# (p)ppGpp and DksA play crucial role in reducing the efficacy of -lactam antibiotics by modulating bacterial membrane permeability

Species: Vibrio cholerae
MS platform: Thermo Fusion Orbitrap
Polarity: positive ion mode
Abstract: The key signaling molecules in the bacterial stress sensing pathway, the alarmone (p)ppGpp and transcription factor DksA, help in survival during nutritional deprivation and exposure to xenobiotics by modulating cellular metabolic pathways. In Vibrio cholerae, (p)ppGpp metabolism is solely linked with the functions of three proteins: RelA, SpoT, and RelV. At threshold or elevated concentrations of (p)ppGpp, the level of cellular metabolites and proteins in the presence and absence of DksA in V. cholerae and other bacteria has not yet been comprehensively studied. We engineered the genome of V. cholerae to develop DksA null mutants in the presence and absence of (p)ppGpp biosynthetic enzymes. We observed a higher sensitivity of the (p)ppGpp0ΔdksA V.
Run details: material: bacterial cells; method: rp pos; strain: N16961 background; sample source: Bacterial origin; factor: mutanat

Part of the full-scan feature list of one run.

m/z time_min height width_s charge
445.1707 10.98 2.3e4 12 -
567.4988 10.98 1.4e4 23 -
619.3104 10.98 1.4e4 7 -
668.6562 10.98 1.1e4 41 -
365.7390 10.98 1.0e4 9 -
431.2312 10.98 9.5e3 12 -
708.4734 10.98 9.1e3 11 -
997.4098 10.98 8.5e3 21 -
994.6715 10.98 8.5e3 28 -
407.3373 11.01 3.4e4 5 -
376.1741 11.01 3.1e4 11 -
186.0042 11.01 2.8e4 11 -
429.1983 11.01 2.6e4 11 -
168.9800 11.01 2.2e4 94 -
749.5341 11.01 2.1e4 21 1
737.5003 11.01 2.0e4 14 -
758.5685 11.01 1.7e4 32 1
344.2255 11.01 1.6e4 11 -
671.4938 11.01 1.4e4 11 -
289.2162 11.01 1.3e4 30 -
415.1827 11.01 1.3e4 11 -
467.2769 11.01 1.2e4 23 -
413.2209 11.01 1.2e4 9 -
821.5283 11.01 1.0e4 7 -
721.8323 11.01 9.0e3 43 3
996.6596 11.01 8.8e3 36 2
771.5151 11.04 2.4e4 21 -
766.5592 11.04 1.8e4 20 1
735.4956 11.04 1.6e4 12 2
527.6588 11.04 1.5e4 7 -
560.4707 11.04 1.2e4 36 -
603.5342 11.04 1.2e4 23 -
882.5698 11.04 8.4e3 14 -
953.1313 11.04 7.9e3 9 -
381.2976 11.07 3.2e4 7 -
219.1744 11.07 3.2e4 11 -
385.7246 11.07 3.1e4 16 2
712.5121 11.07 2.8e4 16 -
235.2057 11.07 2.6e4 11 -
578.5228 11.07 2.0e4 21 -
593.5137 11.07 2.0e4 43 -
397.1721 11.07 1.4e4 11 -
677.5825 11.07 1.4e4 18 1
271.2057 11.07 9.4e3 18 -
382.4407 11.07 9.1e3 11 -
727.5067 11.07 9.1e3 12 -
339.2894 11.10 1.5e4 43 -
980.3298 11.10 8.0e3 12 3
195.0876 11.10 7.2e3 23 -
321.3152 11.13 1.9e4 7 -
422.2946 11.13 1.8e4 7 -
776.5727 11.13 1.6e4 12 -
539.4015 11.13 1.5e4 55 -
443.8076 11.13 1.2e4 12 -
758.2211 11.13 9.9e3 50 -
726.5056 11.13 7.0e3 9 -
604.4418 11.13 6.6e3 7 -
336.3109 11.16 3.4e4 9 -
731.4762 11.16 1.0e4 11 -
653.5816 11.19 1.5e4 18 -
695.3540 11.22 3.4e4 9 -
685.7111 11.22 3.3e4 9 -
291.1956 11.22 3.0e4 5 -
734.5324 11.22 1.5e4 25 1
539.3909 11.22 1.2e4 53 -
273.2214 11.22 1.1e4 32 -
326.3418 11.22 9.8e3 12 -
130.9633 11.22 5.9e3 32 -
690.2856 11.25 2.3e4 12 1
682.4434 11.25 1.6e4 11 -
517.4199 11.25 1.3e4 46 -
472.8353 11.25 1.1e4 21 -
349.7072 11.25 1.1e4 9 -
130.1591 11.25 7.6e3 23 -
509.5852 11.25 6.0e3 12 -
717.9669 11.28 2.9e4 20 2
728.4647 11.28 1.5e4 23 -
790.4309 11.28 1.2e4 23 -
774.4573 11.28 1.1e4 25 1
269.2113 11.28 8.4e3 20 -
540.4107 11.31 3.2e4 7 -
584.4369 11.31 2.7e4 7 -
690.7351 11.31 2.7e4 25 -
676.4928 11.31 2.7e4 21 1
545.3658 11.31 2.5e4 7 -
751.5182 11.31 1.9e4 14 -
685.5090 11.31 1.5e4 7 -
790.5867 11.31 1.2e4 7 -
403.7377 11.31 1.2e4 20 -
172.7506 11.31 9.4e3 14 -
763.5943 11.31 8.2e3 16 -
746.4943 11.31 8.1e3 23 -
366.2353 11.31 7.3e3 16 -
602.4820 11.31 6.7e3 20 -
452.3584 11.34 3.3e4 7 -
408.3321 11.34 3.0e4 9 -
496.3846 11.34 3.0e4 9 -
501.3397 11.34 2.7e4 9 -
355.2818 11.34 2.5e4 11 -
641.4825 11.34 2.4e4 11 -
